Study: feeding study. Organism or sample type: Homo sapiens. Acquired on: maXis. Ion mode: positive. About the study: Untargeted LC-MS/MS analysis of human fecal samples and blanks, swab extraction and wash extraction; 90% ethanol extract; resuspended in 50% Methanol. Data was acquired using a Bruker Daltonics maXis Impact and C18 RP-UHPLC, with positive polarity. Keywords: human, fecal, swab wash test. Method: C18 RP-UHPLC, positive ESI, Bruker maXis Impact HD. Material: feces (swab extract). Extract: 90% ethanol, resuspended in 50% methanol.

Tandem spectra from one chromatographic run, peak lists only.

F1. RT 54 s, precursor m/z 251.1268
#	Product m/z	Intensity
1	212.140	3
2	206.117	3
3	196.116	4
4	195.112	100
5	194.134	3
6	188.110	4
7	167.119	27
8	134.100	3
9	132.044	5
10	125.072	16
11	123.081	3
12	122.096	5
13	120.082	3
14	105.033	5
15	98.975	3
16	98.060	10
17	84.080	5
18	70.064	4

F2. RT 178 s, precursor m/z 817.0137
#	Product m/z	Intensity
1	424.002	2
2	422.999	21
3	422.004	10
4	421.001	87
5	420.007	14
6	419.004	100
7	295.018	2
8	277.006	2
9	240.982	5
10	238.985	9
11	223.014	3
12	221.019	9

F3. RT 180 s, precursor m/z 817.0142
#	Product m/z	Intensity
1	424.003	2
2	422.999	21
3	422.005	11
4	421.002	88
5	420.007	13
6	419.004	100
7	277.005	2
8	240.983	5
9	238.985	10
10	223.015	4
11	221.018	9

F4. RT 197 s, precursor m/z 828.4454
#	Product m/z	Intensity
1	828.444	100
2	747.008	8
3	612.338	31
4	595.329	18
5	594.325	22
6	584.339	7
7	577.299	8
8	576.315	9
9	511.294	21
10	495.257	9
11	425.258	15
12	424.253	27
13	396.256	10
14	325.187	59
15	226.121	13
16	218.121	8
17	217.118	7
18	101.071	7

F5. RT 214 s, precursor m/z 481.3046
#	Product m/z	Intensity
1	481.305	100
2	437.319	9
3	411.264	14
4	367.269	6
5	366.239	7
6	295.117	5
7	267.118	8
8	265.106	7
9	238.192	7
10	237.115	6
11	180.101	11
12	156.077	6
13	130.087	11
14	130.068	5
15	120.081	8
16	116.070	9
17	110.073	5
18	84.081	7

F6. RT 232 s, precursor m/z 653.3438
#	Product m/z	Intensity
1	653.344	100
2	635.304	2
3	367.200	2
4	351.148	2
5	348.142	3
6	341.164	4
7	329.165	3
8	323.151	2
9	321.132	2
10	303.170	2
11	209.081	3
12	208.062	2
13	181.106	2
14	180.105	6
15	165.061	2
16	147.113	2
17	130.088	6
18	86.100	2

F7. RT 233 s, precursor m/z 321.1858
#	Product m/z	Intensity
1	209.102	2
2	208.100	15
3	180.105	4
4	166.089	3
5	163.098	2
6	162.093	23
7	150.093	5
8	145.085	2
9	144.083	12
10	134.097	6
11	131.050	2
12	129.112	7
13	128.109	100
14	120.082	13
15	105.072	3
16	100.114	3
17	86.061	2
18	72.045	4

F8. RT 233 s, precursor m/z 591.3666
#	Product m/z	Intensity
1	589.311	4
2	447.227	3
3	331.170	4
4	329.159	6
5	259.148	3
6	237.127	4
7	221.143	6
8	180.104	16
9	177.114	39
10	175.101	5
11	134.093	6
12	133.088	100
13	130.087	8
14	120.084	5
15	90.064	4
16	89.062	82
17	87.046	11
18	84.082	4

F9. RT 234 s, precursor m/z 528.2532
#	Product m/z	Intensity
1	413.187	7
2	396.161	12
3	300.147	8
4	299.145	16
5	283.119	5
6	281.133	5
7	267.156	6
8	254.120	5
9	236.110	11
10	227.158	13
11	211.135	21
12	210.131	100
13	196.063	5
14	180.104	21
15	151.079	4
16	129.104	4
17	116.073	5
18	110.098	4

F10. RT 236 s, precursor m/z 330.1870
#	Product m/z	Intensity
1	217.101	13
2	188.073	3
3	180.105	6
4	173.108	4
5	171.095	12
6	170.062	4
7	169.087	2
8	156.083	6
9	154.068	2
10	145.086	10
11	144.083	100
12	143.074	3
13	130.066	9
14	86.098	11
15	84.084	3

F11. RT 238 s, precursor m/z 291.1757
#	Product m/z	Intensity
1	235.111	2
2	190.109	2
3	189.105	17
4	180.104	5
5	178.090	11
6	166.089	3
7	161.110	5
8	150.095	6
9	133.086	8
10	132.083	100
11	130.068	10
12	120.083	15
13	117.059	3
14	115.057	2
15	105.072	5
16	91.056	11
17	86.098	44

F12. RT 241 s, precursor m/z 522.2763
#	Product m/z	Intensity
1	402.232	14
2	296.204	14
3	289.144	12
4	271.133	38
5	248.143	11
6	247.134	30
7	243.137	12
8	230.143	20
9	229.123	24
10	212.134	11
11	201.127	38
12	180.106	32
13	164.110	12
14	132.105	20
15	128.109	100
16	120.083	10
17	86.099	30
18	84.083	10

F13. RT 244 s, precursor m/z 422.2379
#	Product m/z	Intensity
1	323.166	7
2	281.155	10
3	278.165	6
4	277.161	43
5	231.154	7
6	190.127	10
7	179.093	9
8	178.090	88
9	161.082	5
10	160.079	35
11	150.094	5
12	137.082	5
13	136.079	58
14	121.068	8
15	115.097	7
16	114.094	100
17	86.099	6
18	72.082	6

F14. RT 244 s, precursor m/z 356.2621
#	Product m/z	Intensity
1	243.174	6
2	239.181	5
3	212.189	6
4	211.185	43
5	184.192	9
6	183.189	75
7	155.121	23
8	154.162	2
9	134.099	4
10	130.089	4
11	127.126	6
12	100.114	9
13	99.102	7
14	99.057	2
15	98.099	100
16	86.098	13
17	84.082	2
18	69.072	3

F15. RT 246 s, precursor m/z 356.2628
#	Product m/z	Intensity
1	243.177	4
2	239.180	3
3	212.188	3
4	211.185	29
5	184.193	5
6	183.190	49
7	155.121	19
8	130.089	4
9	127.126	5
10	100.114	6
11	99.102	7
12	99.057	2
13	98.099	100
14	86.099	14
15	69.072	3

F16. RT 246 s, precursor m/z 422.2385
#	Product m/z	Intensity
1	281.155	8
2	278.167	8
3	277.161	31
4	259.149	5
5	249.168	6
6	234.153	6
7	231.157	9
8	190.127	14
9	180.107	25
10	179.095	8
11	178.091	85
12	160.080	28
13	137.081	7
14	136.078	62
15	133.068	7
16	121.068	5
17	114.094	100
18	84.084	7

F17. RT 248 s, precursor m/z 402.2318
#	Product m/z	Intensity
1	374.221	11
2	289.142	9
3	271.131	17
4	243.139	14
5	240.088	10
6	239.087	13
7	213.110	8
8	197.132	11
9	188.092	13
10	187.091	30
11	181.110	8
12	180.107	39
13	166.093	9
14	130.053	20
15	128.110	100
16	126.093	13
17	86.098	11
18	84.083	13

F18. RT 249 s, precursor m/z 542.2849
#	Product m/z	Intensity
1	422.238	18
2	361.184	18
3	329.162	11
4	323.168	14
5	305.158	37
6	282.162	11
7	281.157	35
8	278.165	23
9	277.161	100
10	263.145	15
11	235.149	40
12	234.138	13
13	216.130	28
14	180.106	40
15	178.089	30
16	136.079	74
17	114.095	59
18	72.082	11

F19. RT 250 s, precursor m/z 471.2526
#	Product m/z	Intensity
1	357.201	13
2	356.276	29
3	355.272	100
4	337.261	16
5	328.175	18
6	263.133	24
7	233.084	25
8	226.124	40
9	209.085	13
10	180.109	52
11	171.082	14
12	166.091	15
13	162.094	14
14	149.063	29
15	126.094	16
16	120.085	21
17	105.035	13
18	84.085	19

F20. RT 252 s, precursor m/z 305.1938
#	Product m/z	Intensity
1	245.172	10
2	245.144	3
3	181.108	15
4	180.107	100
5	166.091	11
6	162.096	9
7	138.096	20
8	136.079	3
9	134.101	3
10	130.068	3
11	125.025	4
12	124.080	14
13	123.083	3
14	121.091	12
15	120.084	11
16	108.084	11
17	96.084	3
18	95.088	12

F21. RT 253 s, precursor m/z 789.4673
#	Product m/z	Intensity
1	789.468	100
2	787.413	6
3	545.266	4
4	487.254	4
5	485.245	4
6	457.249	4
7	435.236	4
8	401.189	4
9	397.191	6
10	395.167	4
11	343.176	4
12	305.197	7
13	182.085	6
14	180.107	18
15	168.105	6
16	164.072	5
17	137.062	8
18	84.084	5

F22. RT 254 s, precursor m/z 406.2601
#	Product m/z	Intensity
1	233.082	14
2	180.106	27
3	177.120	19
4	168.108	14
5	137.062	9
6	133.090	90
7	126.096	8
8	124.083	18
9	123.083	10
10	120.083	8
11	113.064	8
12	102.071	19
13	90.067	11
14	89.062	100
15	87.048	14
16	84.084	13
17	80.057	25
18	73.031	43

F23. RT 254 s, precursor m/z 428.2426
#	Product m/z	Intensity
1	428.242	100
2	426.234	3
3	425.735	14
4	425.235	14
5	303.146	4
6	302.147	20
7	277.102	4
8	251.091	3
9	240.119	3
10	233.078	5
11	209.082	5
12	180.105	11
13	177.117	5
14	175.059	3
15	173.135	3
16	133.089	14
17	126.095	6
18	89.063	12

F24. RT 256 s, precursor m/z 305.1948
#	Product m/z	Intensity
1	303.152	6
2	272.138	6
3	245.174	7
4	181.109	10
5	180.107	100
6	166.091	9
7	163.032	5
8	162.095	9
9	150.061	5
10	138.096	25
11	137.071	5
12	136.115	6
13	124.078	6
14	121.090	5
15	120.085	11
16	110.099	7
17	108.083	9
18	83.088	6

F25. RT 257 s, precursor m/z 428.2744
#	Product m/z	Intensity
1	426.284	15
2	302.151	8
3	267.129	6
4	223.192	7
5	199.188	8
6	194.124	8
7	180.107	24
8	177.117	19
9	134.091	5
10	133.090	76
11	126.098	10
12	124.083	24
13	102.071	36
14	89.062	100
15	87.047	10
16	84.083	10
17	80.057	16
18	73.031	27

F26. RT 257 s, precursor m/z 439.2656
#	Product m/z	Intensity
1	424.202	9
2	378.195	6
3	316.163	8
4	315.156	23
5	221.143	12
6	180.108	16
7	177.117	39
8	168.107	10
9	166.091	7
10	144.080	8
11	134.095	9
12	133.090	95
13	126.096	9
14	124.085	6
15	102.070	11
16	89.063	100
17	84.083	6
18	80.058	10

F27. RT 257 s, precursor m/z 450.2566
#	Product m/z	Intensity
1	450.257	100
2	448.256	5
3	447.751	14
4	447.248	17
5	425.236	3
6	277.107	5
7	233.081	2
8	219.118	2
9	180.107	11
10	177.118	7
11	166.093	4
12	144.082	4
13	138.097	3
14	133.090	10
15	126.094	3
16	110.075	2
17	89.062	8
18	84.084	3

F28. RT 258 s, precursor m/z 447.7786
#	Product m/z	Intensity
1	306.225	21
2	303.126	14
3	277.104	14
4	233.082	24
5	221.135	14
6	192.107	14
7	180.108	100
8	177.114	17
9	171.040	15
10	166.094	14
11	156.083	14
12	144.081	19
13	133.090	56
14	126.097	28
15	123.084	15
16	120.085	19
17	89.062	68
18	84.084	36

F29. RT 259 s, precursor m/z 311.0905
#	Product m/z	Intensity
1	311.090	23
2	245.111	12
3	230.086	5
4	218.030	10
5	173.064	8
6	157.085	8
7	157.019	3
8	156.081	100
9	156.016	39
10	155.073	8
11	154.066	10
12	141.058	5
13	127.055	3
14	109.050	2
15	108.048	38
16	92.052	16

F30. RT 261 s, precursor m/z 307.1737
#	Product m/z	Intensity
1	245.112	9
2	230.088	5
3	218.030	6
4	181.111	2
5	180.108	11
6	173.064	10
7	157.053	2
8	156.081	100
9	156.016	31
10	155.073	6
11	154.066	13
12	141.057	6
13	127.055	4
14	120.084	3
15	110.064	2
16	108.048	53
17	92.053	28
18	65.041	2

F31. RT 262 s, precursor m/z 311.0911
#	Product m/z	Intensity
1	311.090	15
2	245.111	10
3	230.088	4
4	218.029	8
5	173.064	8
6	157.085	6
7	157.054	2
8	157.021	2
9	156.082	100
10	156.016	35
11	155.073	7
12	154.066	10
13	141.058	4
14	127.054	4
15	109.051	2
16	108.048	40
17	92.052	18

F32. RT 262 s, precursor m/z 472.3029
#	Product m/z	Intensity
1	469.265	8
2	345.191	8
3	344.177	8
4	324.183	11
5	291.215	6
6	214.150	12
7	180.107	24
8	177.118	25
9	146.097	11
10	134.094	8
11	133.090	100
12	124.084	28
13	111.077	8
14	102.071	35
15	89.063	95
16	87.047	14
17	80.057	16
18	73.030	27

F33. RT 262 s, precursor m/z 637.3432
#	Product m/z	Intensity
1	637.343	37
2	635.325	3
3	634.361	12
4	633.858	14
5	513.258	4
6	512.255	12
7	470.278	9
8	469.273	16
9	345.189	20
10	344.184	100
11	343.176	38
12	323.156	3
13	311.093	10
14	180.108	16
15	156.081	3
16	133.090	5
17	130.092	3
18	84.084	3

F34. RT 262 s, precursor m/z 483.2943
#	Product m/z	Intensity
1	349.151	9
2	345.158	7
3	328.177	5
4	221.147	13
5	180.108	14
6	178.123	6
7	177.118	52
8	168.071	9
9	166.095	10
10	144.082	25
11	138.094	8
12	133.090	89
13	124.084	11
14	102.071	13
15	90.066	8
16	89.063	100
17	87.047	9
18	80.057	7

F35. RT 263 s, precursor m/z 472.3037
#	Product m/z	Intensity
1	196.138	8
2	182.098	10
3	180.108	56
4	177.117	19
5	168.107	9
6	166.090	9
7	146.100	7
8	133.091	100
9	130.090	7
10	124.084	24
11	123.047	11
12	120.083	8
13	102.072	25
14	90.066	8
15	89.063	92
16	87.047	8
17	80.058	9
18	73.031	26

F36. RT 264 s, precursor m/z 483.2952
#	Product m/z	Intensity
1	481.262	14
2	438.311	16
3	349.153	19
4	345.157	44
5	267.126	12
6	221.146	17
7	180.108	40
8	177.117	50
9	168.071	25
10	166.093	12
11	156.082	14
12	144.083	21
13	138.094	14
14	134.094	12
15	133.090	100
16	131.074	12
17	89.062	97
18	87.047	15

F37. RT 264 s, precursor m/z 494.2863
#	Product m/z	Intensity
1	494.286	100
2	492.279	4
3	491.778	9
4	491.276	12
5	374.194	2
6	221.145	2
7	206.086	3
8	181.108	2
9	180.108	23
10	177.117	5
11	168.107	3
12	166.091	3
13	144.082	3
14	133.091	10
15	130.090	2
16	126.097	4
17	97.068	3
18	89.063	9

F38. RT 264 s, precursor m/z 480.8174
#	Product m/z	Intensity
1	479.255	22
2	359.209	13
3	295.160	14
4	237.118	13
5	180.108	65
6	178.122	13
7	177.118	43
8	170.125	16
9	166.093	17
10	146.100	13
11	133.090	100
12	126.095	28
13	124.084	26
14	110.076	13
15	102.071	17
16	89.063	79
17	87.046	14
18	73.032	20

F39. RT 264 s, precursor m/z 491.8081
#	Product m/z	Intensity
1	489.281	10
2	303.186	10
3	296.206	12
4	181.109	11
5	180.108	100
6	177.117	30
7	168.105	9
8	166.094	12
9	144.081	17
10	137.062	15
11	133.090	94
12	131.075	11
13	126.096	10
14	124.084	22
15	103.042	12
16	102.070	20
17	89.063	72
18	73.032	10

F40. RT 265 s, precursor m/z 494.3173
#	Product m/z	Intensity
1	491.274	6
2	267.133	5
3	180.108	35
4	178.121	5
5	177.117	29
6	168.108	6
7	155.105	8
8	146.099	6
9	134.094	8
10	133.090	100
11	131.074	5
12	124.085	25
13	111.078	5
14	102.071	35
15	89.063	89
16	87.047	12
17	80.058	14
18	73.031	20

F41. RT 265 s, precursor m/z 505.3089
#	Product m/z	Intensity
1	502.298	9
2	479.264	7
3	221.146	11
4	199.112	7
5	180.108	20
6	178.122	7
7	177.118	56
8	175.102	6
9	166.095	10
10	144.082	27
11	134.095	6
12	133.090	100
13	131.074	8
14	124.085	13
15	102.071	16
16	89.063	85
17	87.047	10
18	80.057	6

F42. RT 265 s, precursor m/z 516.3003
#	Product m/z	Intensity
1	516.300	100
2	514.298	3
3	513.792	4
4	513.293	7
5	498.278	1
6	391.200	4
7	374.194	2
8	373.188	8
9	356.239	1
10	221.145	1
11	211.114	2
12	180.108	3
13	177.119	4
14	166.095	2
15	144.081	2
16	133.091	6
17	101.063	1
18	89.063	5

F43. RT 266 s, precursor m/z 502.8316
#	Product m/z	Intensity
1	501.292	21
2	500.293	49
3	376.207	23
4	375.204	100
5	374.197	7
6	357.195	19
7	343.177	7
8	221.145	7
9	199.115	9
10	196.104	9
11	180.108	18
12	177.118	27
13	166.096	7
14	144.082	10
15	133.091	59
16	126.096	6
17	102.072	7
18	89.063	47

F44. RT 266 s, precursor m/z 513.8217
#	Product m/z	Intensity
1	498.276	18
2	491.275	8
3	400.233	8
4	391.198	48
5	374.191	17
6	373.188	100
7	356.238	7
8	343.177	14
9	211.115	12
10	188.109	8
11	180.108	28
12	177.118	26
13	166.093	15
14	144.081	34
15	134.094	7
16	133.090	54
17	101.062	14
18	89.063	48

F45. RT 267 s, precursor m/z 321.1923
#	Product m/z	Intensity
1	275.186	6
2	261.169	5
3	233.174	10
4	196.104	21
5	179.096	3
6	178.092	35
7	169.111	5
8	168.108	69
9	151.100	10
10	150.097	100
11	137.084	5
12	136.080	67
13	134.101	6
14	126.096	30
15	122.101	3
16	109.088	5
17	108.085	73
18	83.089	17

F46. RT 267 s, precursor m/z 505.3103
#	Product m/z	Intensity
1	502.306	9
2	443.211	7
3	377.215	7
4	277.106	14
5	259.096	12
6	199.113	26
7	197.084	8
8	184.083	19
9	181.111	9
10	180.108	100
11	177.118	32
12	168.108	12
13	166.096	11
14	144.083	17
15	133.091	76
16	126.097	10
17	124.084	10
18	89.063	53

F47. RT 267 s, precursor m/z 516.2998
#	Product m/z	Intensity
1	516.300	100
2	513.294	10
3	392.207	5
4	391.202	17
5	374.192	13
6	373.190	41
7	180.108	20
8	177.119	17
9	168.110	5
10	166.095	6
11	146.098	5
12	134.096	5
13	133.091	51
14	124.085	15
15	102.071	12
16	89.063	34
17	80.057	5
18	73.031	6

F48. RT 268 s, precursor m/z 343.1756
#	Product m/z	Intensity
1	343.178	42
2	314.197	19
3	229.107	32
4	216.093	19
5	215.088	100
6	200.153	13
7	188.079	20
8	183.097	24
9	183.070	15
10	180.108	36
11	169.082	39
12	168.087	31
13	158.124	13
14	156.087	43
15	146.066	15
16	144.086	25
17	140.074	20
18	123.046	14

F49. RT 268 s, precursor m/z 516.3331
#	Product m/z	Intensity
1	498.277	5
2	391.202	14
3	374.196	10
4	373.187	30
5	197.086	5
6	180.108	17
7	177.119	26
8	166.092	5
9	155.105	7
10	146.099	5
11	134.096	5
12	133.090	100
13	124.085	21
14	102.072	32
15	89.063	93
16	87.047	14
17	80.058	18
18	73.031	12

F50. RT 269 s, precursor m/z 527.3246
#	Product m/z	Intensity
1	325.143	6
2	323.158	10
3	284.208	7
4	267.132	6
5	221.144	12
6	185.136	13
7	180.108	29
8	177.119	40
9	166.095	12
10	157.139	9
11	144.082	24
12	134.094	10
13	133.090	100
14	131.075	6
15	102.072	10
16	89.063	70
17	87.047	6
18	80.058	6

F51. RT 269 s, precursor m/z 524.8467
#	Product m/z	Intensity
1	523.293	13
2	323.158	22
3	321.193	14
4	303.182	16
5	275.184	11
6	221.146	21
7	209.087	9
8	185.134	10
9	180.109	39
10	177.119	53
11	168.108	31
12	155.104	11
13	144.081	23
14	133.091	100
15	124.085	19
16	102.071	10
17	89.063	80
18	87.047	11

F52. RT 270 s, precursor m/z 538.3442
#	Product m/z	Intensity
1	535.812	5
2	535.309	8
3	378.232	6
4	221.145	6
5	180.108	26
6	177.118	38
7	168.110	5
8	166.095	4
9	155.105	9
10	146.099	10
11	134.095	4
12	133.091	100
13	124.085	21
14	102.071	28
15	89.063	78
16	87.048	8
17	80.058	9
18	73.032	13

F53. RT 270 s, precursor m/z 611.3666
#	Product m/z	Intensity
1	611.358	6
2	595.361	6
3	594.360	32
4	593.355	69
5	486.277	4
6	471.266	4
7	470.275	6
8	469.270	38
9	468.266	100
10	466.250	4
11	345.190	6
12	344.186	43
13	343.179	16
14	329.164	8
15	301.167	13
16	289.167	4
17	194.088	5
18	180.108	14

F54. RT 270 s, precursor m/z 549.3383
#	Product m/z	Intensity
1	479.265	4
2	391.210	4
3	221.146	15
4	180.109	10
5	178.123	5
6	177.118	50
7	175.103	5
8	166.096	10
9	155.106	5
10	144.082	24
11	134.094	8
12	133.091	100
13	131.076	6
14	124.085	9
15	102.071	8
16	89.063	55
17	87.047	7
18	80.057	5

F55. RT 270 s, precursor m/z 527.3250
#	Product m/z	Intensity
1	525.285	13
2	329.162	12
3	325.180	15
4	323.163	22
5	311.163	12
6	295.158	13
7	267.130	17
8	251.130	13
9	225.121	13
10	209.086	14
11	180.109	100
12	177.121	27
13	137.063	13
14	133.091	63
15	126.096	23
16	124.084	15
17	123.047	21
18	89.063	44

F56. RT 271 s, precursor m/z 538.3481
#	Product m/z	Intensity
1	221.146	7
2	180.109	32
3	178.124	5
4	177.119	21
5	175.103	6
6	168.110	8
7	155.105	8
8	146.099	8
9	134.094	6
10	133.091	100
11	126.096	7
12	124.085	17
13	111.077	6
14	102.072	24
15	89.064	100
16	87.048	6
17	80.058	22
18	73.031	18

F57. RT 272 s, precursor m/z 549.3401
#	Product m/z	Intensity
1	547.372	13
2	375.213	7
3	255.132	7
4	221.147	17
5	180.109	53
6	178.123	8
7	177.118	66
8	166.097	12
9	144.083	31
10	134.094	6
11	133.091	100
12	131.075	9
13	124.085	16
14	123.048	10
15	102.071	7
16	89.063	81
17	87.049	6
18	80.058	6

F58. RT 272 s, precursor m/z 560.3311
#	Product m/z	Intensity
1	560.332	100
2	558.339	2
3	557.824	3
4	557.333	4
5	197.086	2
6	180.109	8
7	177.119	10
8	166.096	3
9	155.106	1
10	146.100	2
11	144.082	2
12	134.096	1
13	133.091	21
14	124.085	2
15	123.046	2
16	102.071	4
17	89.063	14
18	73.032	2

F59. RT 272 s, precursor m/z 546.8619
#	Product m/z	Intensity
1	545.354	14
2	545.312	12
3	341.182	12
4	221.144	10
5	209.085	13
6	197.086	11
7	181.109	9
8	181.091	8
9	180.110	54
10	177.120	44
11	144.083	24
12	137.064	9
13	133.091	100
14	126.096	15
15	124.086	13
16	103.043	21
17	102.071	15
18	89.063	58

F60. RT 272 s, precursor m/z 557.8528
#	Product m/z	Intensity
1	221.146	7
2	180.109	12
3	178.125	3
4	177.119	33
5	168.110	5
6	166.095	7
7	155.104	7
8	146.100	12
9	144.081	5
10	133.091	100
11	131.076	6
12	124.085	25
13	117.097	5
14	102.071	26
15	89.063	76
16	87.048	10
17	80.058	11
18	73.031	9

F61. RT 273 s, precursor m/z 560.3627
#	Product m/z	Intensity
1	558.345	5
2	557.340	9
3	334.191	8
4	221.146	7
5	180.109	12
6	177.119	35
7	155.105	14
8	146.099	14
9	133.091	100
10	131.076	4
11	124.086	36
12	113.066	5
13	111.077	5
14	102.072	33
15	89.064	82
16	87.048	9
17	80.058	14
18	73.032	11

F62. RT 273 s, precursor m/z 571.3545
#	Product m/z	Intensity
1	569.342	6
2	331.185	4
3	221.146	10
4	188.112	4
5	180.110	10
6	178.123	5
7	177.119	45
8	166.095	16
9	155.104	5
10	144.082	27
11	134.094	5
12	133.091	100
13	131.076	6
14	124.085	9
15	102.072	10
16	90.067	5
17	89.063	60
18	87.048	8

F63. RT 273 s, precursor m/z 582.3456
#	Product m/z	Intensity
1	582.346	100
2	580.338	2
3	579.839	3
4	579.337	5
5	479.262	1
6	458.243	1
7	331.186	1
8	311.157	1
9	265.176	1
10	221.147	1
11	210.128	1
12	188.112	1
13	180.109	3
14	177.119	4
15	166.096	3
16	144.082	3
17	133.091	4
18	89.064	5

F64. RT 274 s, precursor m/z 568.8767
#	Product m/z	Intensity
1	567.320	20
2	347.182	5
3	221.146	15
4	180.109	25
5	178.122	5
6	177.119	50
7	166.096	11
8	155.106	10
9	146.099	6
10	144.083	29
11	134.093	6
12	133.091	100
13	131.075	9
14	124.085	10
15	102.072	12
16	89.063	74
17	87.047	11
18	80.058	8

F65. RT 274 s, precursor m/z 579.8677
#	Product m/z	Intensity
1	458.249	5
2	309.185	5
3	221.150	10
4	188.110	10
5	180.109	32
6	177.119	56
7	175.103	6
8	166.096	18
9	155.105	7
10	146.101	5
11	144.084	28
12	134.096	11
13	133.091	100
14	131.076	6
15	124.084	8
16	102.073	11
17	90.068	5
18	89.064	57

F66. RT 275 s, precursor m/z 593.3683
#	Product m/z	Intensity
1	590.343	5
2	343.180	8
3	221.148	20
4	188.111	7
5	180.110	9
6	178.122	8
7	177.120	64
8	175.104	6
9	166.097	20
10	155.105	5
11	144.083	33
12	134.095	9
13	133.091	100
14	131.075	6
15	124.085	9
16	102.071	8
17	89.064	64
18	87.048	8

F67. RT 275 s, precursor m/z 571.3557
#	Product m/z	Intensity
1	569.333	21
2	378.257	11
3	311.160	19
4	295.166	10
5	253.147	12
6	221.150	13
7	209.132	11
8	180.109	89
9	177.121	40
10	166.097	23
11	151.077	11
12	144.083	32
13	134.095	10
14	133.091	100
15	128.075	11
16	124.086	19
17	123.047	11
18	89.063	67

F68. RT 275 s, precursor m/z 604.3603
#	Product m/z	Intensity
1	604.361	100
2	602.355	2
3	601.852	2
4	601.349	4
5	435.239	1
6	221.147	1
7	210.124	1
8	188.109	1
9	180.109	1
10	177.120	4
11	166.097	2
12	144.083	3
13	133.091	7
14	131.077	1
15	89.063	3

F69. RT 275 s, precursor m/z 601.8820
#	Product m/z	Intensity
1	599.367	10
2	474.278	12
3	331.188	6
4	221.149	27
5	210.124	8
6	188.111	11
7	180.109	11
8	178.124	7
9	177.120	66
10	166.097	23
11	144.083	44
12	134.096	7
13	133.092	100
14	131.075	8
15	124.086	8
16	117.096	6
17	102.073	6
18	89.064	61

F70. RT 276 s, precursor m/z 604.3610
#	Product m/z	Intensity
1	604.361	100
2	602.358	2
3	601.854	3
4	601.350	5
5	221.149	2
6	180.110	4
7	177.120	11
8	175.104	1
9	166.097	3
10	155.105	3
11	146.100	3
12	144.083	3
13	133.091	27
14	131.076	2
15	124.086	6
16	102.072	5
17	89.064	13
18	73.033	1

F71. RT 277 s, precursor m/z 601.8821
#	Product m/z	Intensity
1	221.147	5
2	180.109	11
3	178.123	6
4	177.119	34
5	166.097	7
6	155.105	11
7	146.100	13
8	144.083	9
9	134.094	4
10	133.091	100
11	131.077	5
12	124.086	29
13	111.078	4
14	102.072	24
15	89.064	60
16	87.048	8
17	80.058	10
18	73.032	7

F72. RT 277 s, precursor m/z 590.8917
#	Product m/z	Intensity
1	589.337	2
2	470.281	5
3	469.277	19
4	468.268	21
5	467.260	5
6	466.252	6
7	345.192	13
8	344.187	98
9	343.180	100
10	329.168	2
11	221.149	3
12	180.110	9
13	177.119	6
14	144.083	4
15	133.092	18
16	124.086	4
17	102.072	3
18	89.064	11

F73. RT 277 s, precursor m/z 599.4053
#	Product m/z	Intensity
1	597.321	8
2	596.331	11
3	355.190	7
4	345.188	8
5	221.150	12
6	209.088	10
7	188.110	8
8	180.110	40
9	177.120	36
10	166.095	15
11	155.107	10
12	144.083	16
13	133.091	100
14	124.086	14
15	103.043	16
16	102.071	14
17	89.063	53
18	73.034	7

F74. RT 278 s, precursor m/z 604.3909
#	Product m/z	Intensity
1	221.147	6
2	180.109	10
3	177.120	35
4	155.105	16
5	146.099	8
6	134.094	7
7	133.091	100
8	131.076	5
9	124.086	29
10	117.095	5
11	115.082	4
12	111.078	5
13	102.072	28
14	90.067	6
15	89.064	77
16	87.047	10
17	80.059	14
18	73.032	12
